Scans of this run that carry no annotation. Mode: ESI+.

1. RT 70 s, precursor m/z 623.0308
MAIN PEAKS (above 20% of base peak):
540.008, 623.035, 455.986, 558.029, 540.995, 393.976

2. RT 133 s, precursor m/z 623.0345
MAIN PEAKS (above 20% of base peak):
623.039, 540.005, 475.999, 558.017, 455.981, 393.976, 413.974, 415.970

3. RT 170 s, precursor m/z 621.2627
MAIN PEAKS (above 20% of base peak):
159.088, 540.009, 302.110, 477.986, 246.125, 285.115, 319.134, 558.020, 274.117, 475.981, 170.059, 461.214

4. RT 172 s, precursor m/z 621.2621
MAIN PEAKS (above 20% of base peak):
540.013, 413.974, 415.970, 477.980, 558.022

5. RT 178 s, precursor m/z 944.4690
MAIN PEAKS (above 20% of base peak):
416.212
OTHER PEAKS (below 20%):
383.196, 248.123, 417.220, 398.204, 270.145, 418.216, 944.473, 544.273, 215.140, 300.154, 493.240, 526.266, 147.075

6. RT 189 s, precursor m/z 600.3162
MAIN PEAKS (above 20% of base peak):
251.149, 223.155, 304.178, 110.068, 322.189, 279.135
OTHER PEAKS (below 20%):
178.132, 252.154, 305.181, 350.172, 280.139, 323.189, 138.060, 224.159

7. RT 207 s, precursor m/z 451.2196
MAIN PEAKS (above 20% of base peak):
120.077, 159.074
OTHER PEAKS (below 20%):
141.064, 187.069, 265.155, 102.050, 121.080, 160.079, 96.041, 289.134, 84.039, 219.146, 118.087

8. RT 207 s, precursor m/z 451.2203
MAIN PEAKS (above 20% of base peak):
120.077, 159.075
OTHER PEAKS (below 20%):
265.154, 121.080, 102.052, 141.062, 187.071, 103.049, 334.138, 118.084, 249.121, 75.053, 84.042, 266.160

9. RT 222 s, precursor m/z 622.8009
MAIN PEAKS (above 20% of base peak):
233.096, 104.049, 261.092, 188.074, 243.133, 540.003, 102.051, 197.126, 170.061, 86.093, 215.136
OTHER PEAKS (below 20%):
569.257, 212.106, 327.132

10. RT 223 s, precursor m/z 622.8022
MAIN PEAKS (above 20% of base peak):
233.094, 104.050, 540.005, 261.091, 102.052, 86.091, 188.072, 215.140, 110.063, 477.990, 84.039, 262.101, 393.979, 455.989

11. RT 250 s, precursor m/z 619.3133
MAIN PEAKS (above 20% of base peak):
200.139, 228.133, 233.096, 261.093, 540.002, 86.091
OTHER PEAKS (below 20%):
243.135, 155.111, 558.028, 136.069, 197.129, 129.095, 454.236, 392.189

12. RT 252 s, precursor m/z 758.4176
MAIN PEAKS (above 20% of base peak):
187.107
OTHER PEAKS (below 20%):
288.157, 201.086, 188.111, 86.092, 173.091, 70.061, 357.143, 589.292, 558.797, 215.140, 230.152, 289.159, 628.365

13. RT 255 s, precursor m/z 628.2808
MAIN PEAKS (above 20% of base peak):
247.112, 120.076, 267.148
OTHER PEAKS (below 20%):
248.113, 70.059, 157.094, 185.092, 334.146, 295.145, 268.149, 249.109, 121.082, 335.141, 150.056

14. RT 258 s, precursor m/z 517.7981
MAIN PEAKS (above 20% of base peak):
120.077, 173.127, 102.051, 201.121, 84.040, 129.101, 201.086, 86.092, 84.076
OTHER PEAKS (below 20%):
90.050, 228.171, 72.074, 299.213, 219.098

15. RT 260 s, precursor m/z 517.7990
MAIN PEAKS (above 20% of base peak):
120.077, 173.127, 201.084, 84.077, 84.039, 201.122, 129.100, 86.091, 102.050, 228.171
OTHER PEAKS (below 20%):
177.102, 499.329, 90.050, 370.245

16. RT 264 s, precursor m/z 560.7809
MAIN PEAKS (above 20% of base peak):
223.106, 251.104, 398.171, 287.133, 136.072, 213.086, 380.153
OTHER PEAKS (below 20%):
224.109, 270.106, 132.098, 86.091, 70.061, 102.049, 84.039

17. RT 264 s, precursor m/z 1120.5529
MAIN PEAKS (above 20% of base peak):
628.330, 629.334, 497.236, 380.145, 398.169
OTHER PEAKS (below 20%):
1120.556, 251.101, 890.388, 741.416, 498.244, 989.451, 270.111, 287.133, 590.278

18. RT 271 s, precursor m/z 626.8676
MAIN PEAKS (above 20% of base peak):
215.138, 70.060
OTHER PEAKS (below 20%):
86.093, 216.142, 358.164, 243.131, 299.175, 540.368, 253.166, 328.219, 169.133, 449.262, 438.248, 471.246

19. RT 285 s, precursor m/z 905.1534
MAIN PEAKS (above 20% of base peak):
234.108, 147.074, 86.091, 201.085, 430.231, 217.082, 129.100, 369.214, 701.340, 256.129, 284.162, 527.313
OTHER PEAKS (below 20%):
315.182, 197.127

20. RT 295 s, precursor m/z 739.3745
MAIN PEAKS (above 20% of base peak):
136.072, 281.148, 217.081
OTHER PEAKS (below 20%):
226.118, 245.077, 70.060, 313.153, 235.144, 323.172, 86.093, 181.058, 118.080, 410.204, 653.829

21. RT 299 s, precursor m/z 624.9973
MAIN PEAKS (above 20% of base peak):
622.032, 207.112, 540.005
OTHER PEAKS (below 20%):
86.092, 120.078, 623.041, 477.987, 129.099, 558.017, 623.007, 393.972, 147.069, 272.155, 475.993

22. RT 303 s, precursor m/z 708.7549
MAIN PEAKS (above 20% of base peak):
86.091, 129.100, 342.201, 229.120, 228.133, 186.125
OTHER PEAKS (below 20%):
84.077, 341.220, 201.120, 313.223, 398.241, 404.252, 87.096, 347.236

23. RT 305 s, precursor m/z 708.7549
MAIN PEAKS (above 20% of base peak):
86.091, 129.099, 229.121, 228.133
OTHER PEAKS (below 20%):
342.203, 186.121, 313.223, 341.213, 201.123, 199.181, 84.075, 404.245, 299.210, 455.289

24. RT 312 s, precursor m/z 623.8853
MAIN PEAKS (above 20% of base peak):
622.033
OTHER PEAKS (below 20%):
540.002, 187.143, 558.011, 541.006, 323.152, 247.108, 382.250

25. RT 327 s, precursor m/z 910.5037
MAIN PEAKS (above 20% of base peak):
229.154, 169.131, 486.237, 373.151, 458.243, 374.155
OTHER PEAKS (below 20%):
316.130, 459.246, 487.241, 230.158, 425.274, 70.060, 170.134, 86.091

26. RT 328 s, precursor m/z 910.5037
MAIN PEAKS (above 20% of base peak):
229.154, 169.132, 486.236, 373.152, 458.242
OTHER PEAKS (below 20%):
316.132, 86.092, 70.060, 425.272, 230.158, 459.244, 583.283, 374.154, 487.236

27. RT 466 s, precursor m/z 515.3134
MAIN PEAKS (above 20% of base peak):
459.247, 104.103
OTHER PEAKS (below 20%):
146.978, 313.276, 460.254, 181.072, 86.092, 123.041, 239.124, 195.098

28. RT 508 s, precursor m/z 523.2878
MAIN PEAKS (above 20% of base peak):
184.072, 104.103
OTHER PEAKS (below 20%):
341.306, 124.997, 506.363, 185.076, 86.091, 258.109, 342.310

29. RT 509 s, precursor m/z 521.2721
MAIN PEAKS (above 20% of base peak):
184.072, 104.103
OTHER PEAKS (below 20%):
124.996, 86.092, 506.363, 341.307, 258.109, 185.074

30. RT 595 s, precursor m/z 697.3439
MAIN PEAKS (above 20% of base peak):
659.288, 581.244, 184.073, 660.290
OTHER PEAKS (below 20%):
393.088, 637.308, 123.040, 582.243, 137.054, 209.076, 295.113, 525.181, 638.311, 237.111

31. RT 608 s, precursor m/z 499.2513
MAIN PEAKS (above 20% of base peak):
123.038, 181.084, 137.054, 121.058, 193.083, 223.093
OTHER PEAKS (below 20%):
183.062, 237.111, 195.098, 95.082, 197.076, 97.059, 109.098, 251.126

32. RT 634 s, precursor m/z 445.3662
MAIN PEAKS (above 20% of base peak):
445.365
OTHER PEAKS (below 20%):
123.037, 255.122, 443.345, 237.137, 113.057, 183.061, 137.058, 193.081

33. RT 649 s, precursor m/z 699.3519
MAIN PEAKS (above 20% of base peak):
184.071
OTHER PEAKS (below 20%):
123.039, 255.119, 181.082, 137.053, 337.273, 209.075, 251.126, 237.111, 193.085, 121.060, 197.074, 207.100, 123.076

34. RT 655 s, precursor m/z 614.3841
MAIN PEAKS (above 20% of base peak):
264.269, 138.053, 181.079
OTHER PEAKS (below 20%):
265.271, 137.055, 282.283, 168.063, 123.038, 193.082, 183.063, 195.100, 144.062, 311.147, 252.270

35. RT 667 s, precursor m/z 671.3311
MAIN PEAKS (above 20% of base peak):
184.071
OTHER PEAKS (below 20%):
123.040, 137.053, 193.082, 181.083, 255.123, 281.133, 329.162, 86.093, 309.164, 379.169, 313.158, 267.122, 165.051

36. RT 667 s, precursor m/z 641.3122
MAIN PEAKS (above 20% of base peak):
509.187, 279.115, 510.190, 123.037, 223.051, 271.206, 453.121, 183.065
OTHER PEAKS (below 20%):
197.080, 341.154, 335.176, 323.146, 267.114, 621.320

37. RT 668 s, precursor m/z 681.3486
MAIN PEAKS (above 20% of base peak):
643.294, 644.298
OTHER PEAKS (below 20%):
509.186, 279.117, 223.050, 565.248, 453.125, 510.186, 335.177, 645.299, 621.308, 215.143, 271.206, 297.128

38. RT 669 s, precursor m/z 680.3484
MAIN PEAKS (above 20% of base peak):
643.292, 184.072, 123.039, 509.189, 279.115
OTHER PEAKS (below 20%):
644.297, 453.122, 121.059, 251.122, 237.107, 137.055, 185.076, 223.055, 510.197

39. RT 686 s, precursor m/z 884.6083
MAIN PEAKS (above 20% of base peak):
884.607
OTHER PEAKS (below 20%):
184.072, 137.055, 209.075, 251.125, 255.122, 123.039, 722.557, 279.154, 605.551, 387.205, 205.085, 195.099, 323.148

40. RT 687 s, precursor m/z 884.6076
MAIN PEAKS (above 20% of base peak):
884.608
OTHER PEAKS (below 20%):
184.072, 123.039, 137.054, 722.554, 181.083, 195.097, 193.082, 197.078, 211.095, 253.106, 605.551, 267.117, 255.122

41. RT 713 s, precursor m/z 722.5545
MAIN PEAKS (above 20% of base peak):
722.556, 184.073, 123.038, 137.055
OTHER PEAKS (below 20%):
291.160, 361.278, 223.092, 181.080, 165.054, 255.118, 367.172, 295.152, 381.187, 363.216

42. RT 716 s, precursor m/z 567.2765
MAIN PEAKS (above 20% of base peak):
282.280, 310.311, 123.039, 193.084
OTHER PEAKS (below 20%):
223.093, 209.076, 311.314, 237.108, 267.117, 327.337, 309.329, 181.078, 195.096, 279.121

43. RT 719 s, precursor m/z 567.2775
MAIN PEAKS (above 20% of base peak):
282.280, 310.312, 123.038
OTHER PEAKS (below 20%):
299.306, 283.281, 209.078, 309.327, 311.313, 281.292, 181.081, 327.339, 193.082, 279.123, 323.146

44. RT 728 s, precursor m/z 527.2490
MAIN PEAKS (above 20% of base peak):
123.038, 137.055, 121.060, 181.079, 197.079, 223.096, 221.114, 267.120, 255.118, 525.287, 283.114, 209.075, 183.060, 325.161

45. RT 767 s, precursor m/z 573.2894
MAIN PEAKS (above 20% of base peak):
571.506, 123.038, 137.053
OTHER PEAKS (below 20%):
197.078, 237.111, 195.099, 181.080, 329.153, 209.077, 253.104, 311.143, 221.115, 279.118, 570.491

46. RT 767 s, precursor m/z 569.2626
MAIN PEAKS (above 20% of base peak):
123.038, 181.082, 137.055, 183.060, 195.094, 211.095, 311.150, 323.144, 193.084, 237.107, 325.167, 121.058, 209.078, 235.130

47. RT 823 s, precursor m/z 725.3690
MAIN PEAKS (above 20% of base peak):
685.436, 686.440
OTHER PEAKS (below 20%):
687.444, 181.083, 123.035, 495.266, 195.098

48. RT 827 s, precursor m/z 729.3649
MAIN PEAKS (above 20% of base peak):
685.438, 686.442
OTHER PEAKS (below 20%):
209.079, 181.082, 237.109, 197.078, 687.441, 123.038, 137.053, 255.122, 369.190, 223.091, 183.064, 329.158

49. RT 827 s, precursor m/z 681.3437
MAIN PEAKS (above 20% of base peak):
123.038, 137.054, 181.080, 495.270, 291.158, 193.081, 209.079, 253.107, 197.077, 385.186, 255.121, 295.154, 277.144, 309.167

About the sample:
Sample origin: Homo sapiens
MS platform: maXis
Preparation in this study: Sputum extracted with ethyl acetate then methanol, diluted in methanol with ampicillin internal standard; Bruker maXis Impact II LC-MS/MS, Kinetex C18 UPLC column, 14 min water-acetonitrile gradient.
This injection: extract: ethyl acetate and methanol; material: sputum; clinical group: cystic fibrosis; method: Bruker maXis Impact II, C18 reversed-phase LC-MS/MS
Project: Longitudinal CF Sputum Samples
Accession: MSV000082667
